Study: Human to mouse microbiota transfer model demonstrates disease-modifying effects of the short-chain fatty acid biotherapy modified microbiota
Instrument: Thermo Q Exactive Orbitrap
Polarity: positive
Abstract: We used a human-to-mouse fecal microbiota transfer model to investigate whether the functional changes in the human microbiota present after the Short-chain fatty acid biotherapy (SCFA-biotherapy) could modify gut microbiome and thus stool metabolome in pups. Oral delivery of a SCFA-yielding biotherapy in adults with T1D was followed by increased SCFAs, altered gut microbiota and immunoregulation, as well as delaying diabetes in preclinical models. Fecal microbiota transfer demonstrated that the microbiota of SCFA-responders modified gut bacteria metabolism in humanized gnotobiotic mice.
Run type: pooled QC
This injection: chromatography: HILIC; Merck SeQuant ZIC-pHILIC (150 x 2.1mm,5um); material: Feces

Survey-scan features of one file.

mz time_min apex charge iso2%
166.0513 27.05 1.5e5 - -
104.0708 27.07 1.3e6 - -
333.1470 27.07 9.4e5 1 -
143.0305 27.07 4.3e5 - -
193.0953 27.07 3.8e5 - -
182.0243 27.07 3.2e5 - -
159.0083 27.07 2.9e5 - -
156.0771 27.07 2.2e5 - -
310.0757 27.07 2.1e5 - -
212.9291 27.07 2.0e5 - -
140.9975 27.08 8.3e5 - -
139.0505 27.08 5.1e5 - -
208.9915 27.08 3.6e5 - -
166.0462 27.08 3.6e5 - -
125.0198 27.08 3.1e5 - -
168.0697 27.08 2.1e5 - -
261.1217 27.08 1.7e5 - -
212.1809 27.08 1.5e5 - -
262.1441 27.08 1.4e5 - -
299.1621 27.10 5.4e5 1 -
244.1910 27.10 3.5e5 - -
311.1857 27.10 2.1e5 - -
269.2117 27.10 1.5e5 - -
277.1803 27.11 1.5e6 1 -
312.2174 27.11 1.5e6 1 -
203.1074 27.11 1.2e6 1 -
256.1547 27.11 1.0e6 - -
123.0444 27.11 8.0e5 - -
212.1122 27.11 5.2e5 - -
137.0600 27.11 5.2e5 - -
99.9707 27.11 2.3e5 - -
197.9544 27.11 2.2e5 - -
137.0461 27.11 1.6e5 - -
309.1667 27.11 1.6e5 - -
198.9516 27.11 1.4e5 - -
293.1748 27.11 1.4e5 - -
177.0917 27.11 1.4e5 - -
296.2226 27.13 1.5e6 1 -
212.0746 27.13 7.6e5 - -
103.0868 27.13 6.4e5 - -
126.1029 27.13 4.2e5 - -
295.1910 27.13 3.9e5 - -
167.0345 27.13 2.7e5 - -
190.1444 27.13 2.6e5 - -
281.1288 27.13 2.4e5 - -
102.0551 27.13 2.3e5 - -
87.0918 27.13 2.2e5 - -
147.1132 27.13 2.0e5 - -
168.9986 27.13 1.9e5 - -
127.0392 27.13 1.7e5 - -
372.3115 27.13 1.6e5 - -
114.0664 27.13 1.5e5 - -
274.9323 27.14 1.5e6 - -
269.9770 27.14 7.6e5 - -
290.9063 27.14 4.0e5 - -
275.9318 27.14 2.9e5 - -
191.9994 27.14 2.8e5 - -
273.0762 27.14 2.6e5 - -
182.0819 27.14 2.1e5 - -
352.9095 27.14 2.0e5 - -
246.2065 27.14 1.8e5 - -
145.1339 27.14 1.7e5 - -
98.0714 27.14 1.6e5 - -
276.9289 27.14 1.6e5 - -
133.0974 27.14 1.5e5 - -
486.0196 27.14 1.5e5 - -
142.0978 27.14 1.4e5 - -
117.0661 27.16 2.4e5 - -
136.0219 27.16 2.0e5 - -
313.9841 27.18 8.6e5 - -
308.0918 27.18 7.6e5 1 -
101.0711 27.18 4.9e5 - -
268.1913 27.18 3.5e5 - -
391.9606 27.18 3.4e5 - -
85.0762 27.18 3.2e5 - -
128.1185 27.18 2.9e5 - -
312.9874 27.18 2.1e5 - -
140.0822 27.18 1.8e5 - -
115.0868 27.18 1.6e5 - -
295.9732 27.18 1.6e5 - -
111.0919 27.18 1.4e5 - -
119.0818 27.19 5.5e5 - -
212.0625 27.19 5.2e5 - -
318.9394 27.19 3.7e5 - -
314.9832 27.19 2.1e5 - -
195.1023 27.21 5.2e5 - -
400.8880 27.21 1.6e5 - -
176.9622 27.21 1.4e5 - -
214.1005 27.22 7.7e5 1 -
276.1622 27.22 3.8e5 - -
788.6153 27.22 2.2e5 - -
100.0758 27.24 6.8e5 - -
815.6980 27.24 2.9e5 - -
396.9171 27.24 2.6e5 - -
160.0972 27.25 3.2e5 - -
132.1022 27.25 2.5e5 - -
814.6866 27.25 2.3e5 - -
154.0866 27.25 2.1e5 - -
143.1070 27.25 1.9e5 - -
194.0852 27.27 9.1e5 1 -
340.3154 27.27 4.9e5 - -
308.2801 27.27 3.0e5 - -
297.2426 27.27 2.5e5 - -
151.0970 27.27 2.4e5 - -
135.1170 27.27 2.1e5 - -
172.0974 27.27 1.9e5 - -
247.2270 27.27 1.9e5 - -
243.1702 27.27 1.4e5 - -
349.7669 27.28 6.8e5 - -
339.2516 27.28 3.7e5 - -
157.0976 27.28 2.9e5 - -
135.1018 27.28 2.3e5 - -
124.0970 27.28 2.3e5 - -
183.1022 27.28 2.2e5 - -
215.0946 27.30 5.2e5 - -
271.2270 27.30 5.0e5 - -
255.2321 27.30 3.1e5 - -
277.1834 27.30 2.6e5 - -
152.0708 27.30 2.0e5 - -
453.2596 27.31 4.8e5 - -
645.3075 27.31 4.1e5 - -
166.1445 27.31 1.8e5 - -
588.5422 27.33 5.1e5 - -
356.2555 27.33 3.4e5 - -
163.1122 27.33 2.9e5 - -
112.0871 27.33 2.8e5 - -
232.1812 27.33 2.5e5 - -
299.2215 27.33 2.1e5 - -
600.3838 27.34 7.7e5 - -
592.2867 27.34 7.4e5 - -
595.7949 27.34 4.5e5 - -
608.3885 27.34 4.2e5 - -
579.1700 27.34 3.8e5 - -
288.2536 27.34 3.3e5 - -
617.1761 27.34 2.4e5 - -
592.3781 27.36 9.3e5 - -
596.2875 27.36 5.5e5 - -
151.1119 27.36 2.2e5 - -
620.3924 27.38 1.0e6 - -
313.1760 27.38 9.0e5 - -
632.3085 27.38 6.2e5 - -
430.8884 27.38 4.7e5 - -
227.1327 27.38 3.6e5 - -
311.2337 27.38 2.8e5 - -
349.2653 27.39 1.5e6 - -
340.3286 27.39 1.2e6 - -
340.1795 27.39 1.1e6 - -
212.1649 27.39 1.0e6 - -
636.4037 27.39 8.5e5 - -
462.8512 27.39 7.9e5 - -
604.3865 27.39 5.6e5 - -
177.1279 27.39 5.3e5 - -
235.0811 27.39 5.1e5 - -
212.1292 27.39 4.8e5 - -
167.1072 27.39 4.0e5 - -
284.1980 27.39 3.5e5 - -
393.3123 27.41 1.3e6 - -
329.0060 27.41 1.1e6 - -
280.1630 27.41 6.7e5 - -
432.8862 27.41 6.0e5 - -
616.1778 27.41 5.5e5 - -
170.1181 27.41 4.9e5 - -
215.1655 27.41 4.5e5 - -
217.1805 27.41 4.4e5 - -
173.1291 27.41 4.0e5 - -
158.1181 27.41 3.9e5 - -
92.0427 27.41 3.4e5 - -
238.1445 27.42 1.4e6 - -
272.2590 27.42 1.2e6 - -
254.1754 27.42 1.0e6 - -
275.1758 27.42 1.0e6 - -
208.1702 27.42 9.9e5 - -
171.1496 27.42 8.8e5 - -
116.1072 27.42 7.8e5 - -
194.1547 27.42 7.6e5 - -
379.2383 27.42 7.4e5 - -
117.0912 27.42 4.4e5 - -
200.1650 27.42 4.4e5 - -
183.1748 27.42 4.3e5 - -
299.2592 27.42 4.2e5 - -
209.1552 27.42 4.2e5 - -
209.1906 27.42 3.9e5 - -
179.1073 27.42 3.6e5 - -
296.2586 27.42 3.6e5 - -
197.1542 27.42 3.4e5 - -
198.1131 27.42 2.5e5 - -
456.3528 27.44 1.4e6 - -
343.2944 27.44 1.4e6 - -
234.1856 27.44 1.3e6 - -
253.1917 27.44 1.3e6 - -
340.3158 27.44 1.2e6 - -
199.1698 27.44 1.1e6 - -
365.2074 27.44 9.6e5 - -
327.0087 27.44 9.0e5 - -
453.4293 27.44 8.5e5 - -
166.0868 27.44 8.4e5 - -
292.1908 27.44 7.4e5 - -
760.5834 27.44 7.0e5 - -
435.3328 27.44 6.0e5 - -
236.1649 27.44 4.8e5 - -
242.1757 27.44 4.6e5 - -
193.1339 27.44 4.2e5 - -
227.1951 27.44 4.2e5 - -
212.1754 27.44 4.1e5 - -
169.1227 27.44 4.0e5 - -
109.1014 27.44 3.8e5 - -
199.1804 27.44 3.6e5 - -
85.1270 27.44 2.9e5 - -
192.1389 27.45 1.5e6 - -
207.1596 27.45 1.4e6 - -
453.3972 27.45 1.3e6 - -
155.1182 27.45 1.2e6 - -
243.2070 27.45 1.2e6 - -
215.1758 27.45 9.9e5 - -
342.2660 27.45 9.5e5 - -
453.4653 27.45 8.8e5 - -
201.1855 27.45 6.5e5 - -
113.3348 27.45 6.4e5 - -
287.2220 27.45 6.4e5 - -
310.2012 27.45 5.8e5 - -
228.1499 27.45 5.8e5 - -
274.1806 27.45 5.7e5 - -
303.2075 27.45 5.6e5 - -
205.0867 27.45 5.4e5 - -
255.2075 27.45 5.2e5 - -
216.1964 27.45 5.1e5 - -
352.3061 27.45 5.1e5 - -
223.1810 27.45 5.0e5 - -
371.3280 27.45 5.0e5 - -
394.3135 27.45 4.8e5 - -
191.1647 27.45 4.4e5 - -
327.2278 27.45 4.3e5 - -
157.1340 27.45 4.1e5 - -
383.2923 27.45 4.1e5 - -
182.1541 27.45 3.2e5 - -
181.1226 27.45 3.0e5 - -
157.0976 27.45 2.8e5 - -
203.1071 27.45 2.8e5 - -
209.1652 27.47 1.5e6 1 -
197.1291 27.47 1.2e6 - -
338.3418 27.47 1.0e6 - -
462.3505 27.47 1.0e6 - -
149.1176 27.47 1.0e6 - -
234.1339 27.47 1.0e6 - -
100.0758 27.47 9.9e5 - -
256.2640 27.47 9.6e5 - -
156.1387 27.47 7.9e5 - -
224.1650 27.47 7.3e5 - -
344.1577 27.47 7.2e5 - -
130.1229 27.47 6.4e5 - -
279.2157 27.47 6.2e5 - -
97.6839 27.47 6.0e5 - -
198.1858 27.47 5.4e5 - -
182.1181 27.47 5.3e5 - -
261.1601 27.47 5.3e5 - -
280.2644 27.47 5.0e5 - -
290.1873 27.47 5.0e5 - -
270.2437 27.47 4.9e5 - -
214.2172 27.47 4.6e5 - -
129.1276 27.47 4.2e5 - -
178.0585 27.47 3.8e5 - -
89.0710 27.47 3.8e5 - -
111.0443 27.47 3.5e5 - -
247.2271 27.47 3.2e5 - -
316.1890 27.48 1.3e6 - -
295.2383 27.48 1.1e6 - -
150.1128 27.48 9.2e5 - -
698.5443 27.48 8.6e5 - -
156.1023 27.48 8.0e5 - -
173.1654 27.48 6.8e5 - -
253.1799 27.48 6.8e5 - -
105.0337 27.48 6.5e5 - -
370.2334 27.48 6.4e5 - -
186.1859 27.48 6.3e5 - -
271.2021 27.48 6.3e5 - -
361.1842 27.48 6.1e5 - -
337.1985 27.48 6.1e5 - -
249.2063 27.48 6.0e5 - -
226.1805 27.48 5.9e5 - -
239.1754 27.48 5.9e5 - -
224.1859 27.48 5.7e5 - -
196.1703 27.48 5.6e5 - -
202.2170 27.48 5.2e5 - -
163.1332 27.48 5.1e5 - -
113.0711 27.48 5.1e5 - -
790.5594 27.48 4.7e5 - -
186.1494 27.48 4.5e5 - -
250.1798 27.48 4.4e5 - -
293.2236 27.48 4.1e5 - -
308.2804 27.48 4.0e5 - -
304.2486 27.50 1.2e6 - -
85.0640 27.50 1.1e6 - -
129.1024 27.50 8.4e5 - -
229.2001 27.50 7.5e5 - -
813.6845 27.50 6.8e5 - -
332.2586 27.50 5.9e5 - -
247.1808 27.50 5.9e5 - -
399.2517 27.50 5.9e5 - -
235.1808 27.50 5.3e5 - -
252.1594 27.50 4.7e5 - -
526.0678 27.50 4.1e5 - -
453.2917 27.51 1.5e6 - -
248.1649 27.51 8.3e5 - -
815.6985 27.51 7.1e5 - -
353.2070 27.51 6.1e5 - -
187.1447 27.51 5.9e5 - -
159.1576 27.51 5.7e5 - -
235.1698 27.51 5.7e5 - -
85.1894 27.51 4.6e5 - -
170.1543 27.51 4.1e5 - -
340.7182 27.53 9.2e5 - -
210.1857 27.53 8.8e5 - -
227.1525 27.53 8.5e5 - -
100.1125 27.53 7.6e5 - -
222.1129 27.53 6.7e5 - -
155.1071 27.53 5.7e5 - -
156.1135 27.53 4.8e5 - -
100.1092 27.53 4.6e5 - -
128.1072 27.53 4.4e5 - -
221.1374 27.53 4.2e5 - -
240.1598 27.53 4.0e5 - -
224.1756 27.53 3.6e5 - -
383.2943 27.53 3.2e5 - -
201.2048 27.54 9.2e5 - -
277.7313 27.54 5.9e5 - -
259.1692 27.54 5.2e5 - -
193.1340 27.54 4.8e5 - -
543.0965 27.54 3.8e5 - -
476.3287 27.56 6.9e5 - -
632.4016 27.56 6.5e5 - -
362.2418 27.56 6.0e5 - -
454.8491 27.56 5.9e5 - -
235.0808 27.56 4.2e5 - -
340.4170 27.56 4.0e5 - -
160.0975 27.56 3.4e5 - -
241.1915 27.56 3.2e5 - -
202.1807 27.56 2.7e5 - -
340.1921 27.57 1.4e6 - -
453.2406 27.57 7.3e5 - -
348.2573 27.57 6.5e5 - -
142.1230 27.57 5.8e5 - -
222.1855 27.57 3.9e5 - -
111.0556 27.57 2.3e5 - -
123.0555 27.59 1.5e6 - -
154.1230 27.59 6.6e5 - -
143.0400 27.59 4.2e5 - -
298.2739 27.59 4.2e5 - -
159.1129 27.59 4.1e5 - -
219.1751 27.59 2.8e5 - -
236.0743 27.61 9.3e5 - -
340.3403 27.61 7.9e5 - -
326.2819 27.61 4.1e5 - -
157.1340 27.61 3.9e5 - -
790.5594 27.61 3.7e5 - -
702.4959 27.62 1.2e6 - -
195.1233 27.62 6.7e5 - -
250.1797 27.62 3.7e5 - -
185.1291 27.62 3.6e5 - -
286.3107 27.62 3.6e5 - -
117.0701 27.62 3.6e5 - -
314.2701 27.62 3.2e5 - -
210.1243 27.62 2.5e5 - -
213.1782 27.64 5.6e5 - -
118.0653 27.64 4.3e5 - -
316.2855 27.64 3.7e5 - -
203.1070 27.64 3.3e5 - -
405.1995 27.65 1.1e6 - -
214.1807 27.65 7.6e5 - -
169.1341 27.65 3.8e5 - -
219.0477 27.65 3.7e5 - -
181.0977 27.65 2.9e5 - -
164.1077 27.65 2.4e5 - -
198.1493 27.67 4.2e5 - -
143.1183 27.67 2.7e5 - -
180.1025 27.68 1.3e6 - -
186.1494 27.68 3.2e5 - -
453.4493 27.71 5.2e5 - -
163.1234 27.71 3.4e5 - -
270.2442 27.71 3.0e5 - -
261.1596 27.71 2.5e5 - -
253.0471 27.73 7.7e5 - -
201.1607 27.73 2.4e5 - -
149.0601 27.73 2.4e5 - -
349.2649 27.74 5.0e5 - -
370.2333 27.74 4.5e5 - -
227.1380 27.74 3.9e5 - -
217.1589 27.74 3.9e5 - -
185.1291 27.74 3.3e5 - -
469.3393 27.74 3.0e5 - -
144.1022 27.74 2.1e5 - -
214.1003 27.77 2.8e5 - -
243.1704 27.77 2.6e5 - -
259.1690 27.77 2.5e5 - -
186.1859 27.79 3.8e5 - -
130.0866 27.79 3.3e5 - -
158.1180 27.79 2.4e5 - -
172.1166 27.79 2.0e5 - -
210.1241 27.80 2.2e5 - -
157.1339 27.82 2.8e5 - -
167.1074 27.82 2.7e5 - -
